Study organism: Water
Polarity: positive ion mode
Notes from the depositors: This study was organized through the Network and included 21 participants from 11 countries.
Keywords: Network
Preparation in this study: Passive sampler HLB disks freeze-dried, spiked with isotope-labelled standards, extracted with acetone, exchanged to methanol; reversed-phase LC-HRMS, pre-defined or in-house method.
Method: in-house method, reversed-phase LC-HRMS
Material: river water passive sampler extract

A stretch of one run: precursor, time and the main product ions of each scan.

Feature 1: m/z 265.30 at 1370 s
91.054/60
105.068/84
107.083/66
119.082/100
129.068/56
131.082/58
131.086/64
143.082/94
145.099/92
157.099/90
157.104/63
159.115/62
169.097/57
171.113/71
172.112/81
257.147/68
257.151/80
257.156/73

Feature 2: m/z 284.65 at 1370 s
81.067/65
95.083/63
105.068/74
107.083/88
119.082/100
123.078/55
131.084/65
133.098/71
143.084/67
145.097/74
145.101/83
157.099/72
165.043/67
165.047/66
165.050/61
169.099/53
171.115/75
185.127/55

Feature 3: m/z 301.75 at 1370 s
105.068/83
107.082/61
107.085/95
119.084/82
131.086/68
133.101/70
143.080/51
145.097/77
145.101/78
157.097/70
159.113/61
171.115/59
172.112/50
183.115/58
195.117/60
197.134/51
266.093/100
299.157/55

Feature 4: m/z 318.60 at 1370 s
105.069/61
107.085/73
119.085/97
133.099/76
145.096/61
145.099/85
157.097/100
157.101/73
161.096/63
169.099/74
171.115/76
173.093/68
183.115/60
311.166/61
313.173/76
313.183/70
315.181/78
315.196/84

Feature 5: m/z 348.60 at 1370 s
81.069/54
105.068/88
107.083/99
119.084/100
121.098/57
121.101/57
131.084/67
133.099/72
145.097/90
145.101/71
157.097/82
159.113/69
161.094/64
169.097/54
171.113/59
173.093/56
183.117/60
185.129/55

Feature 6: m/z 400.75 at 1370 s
107.083/69
109.099/60
119.084/100
121.099/75
131.082/63
133.099/75
135.079/67
145.099/83
145.102/59
147.113/61
149.093/58
157.095/57
157.099/57
159.113/67
159.117/63
373.195/55
373.203/57
387.185/62

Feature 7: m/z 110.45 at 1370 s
51.022/17
55.053/16
55.934/84
56.941/17
57.934/69
58.064/100
59.071/32
59.930/29
62.928/41
65.038/26
67.053/20
71.928/32
72.936/68
77.037/40
79.052/18
79.055/17
81.937/69
91.052/37

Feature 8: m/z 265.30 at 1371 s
105.066/93
107.085/69
119.084/80
124.038/51
129.068/67
131.084/78
141.070/50
143.082/83
145.101/79
156.091/49
157.099/97
159.117/57
169.099/50
169.102/63
171.115/72
172.108/100
197.130/49
257.151/92

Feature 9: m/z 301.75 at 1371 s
105.066/80
105.069/89
107.082/63
119.082/77
131.084/73
145.097/82
155.085/69
157.095/76
157.099/88
159.113/58
161.092/58
169.099/57
171.113/66
183.114/67
197.130/64
266.096/100
299.164/58
299.196/57

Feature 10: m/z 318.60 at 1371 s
105.066/66
105.069/70
107.083/75
119.085/100
121.099/68
131.086/70
133.099/71
145.099/81
157.097/73
159.113/79
159.117/83
169.099/59
171.115/67
213.122/59
239.146/66
313.175/72
313.180/59
315.193/71

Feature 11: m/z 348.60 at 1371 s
105.069/68
107.083/68
109.101/68
119.084/94
121.099/67
123.078/55
131.082/56
133.099/80
135.079/56
143.085/54
145.101/100
157.099/74
159.113/73
159.117/71
173.095/55
195.115/66
197.128/61
197.134/57

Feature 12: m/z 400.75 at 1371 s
95.081/71
107.083/100
107.086/73
109.099/87
119.084/97
121.099/91
131.084/73
133.099/100
145.096/81
145.099/79
149.093/73
157.095/77
157.101/82
159.115/94
161.092/79
171.111/77
171.115/71
399.225/81
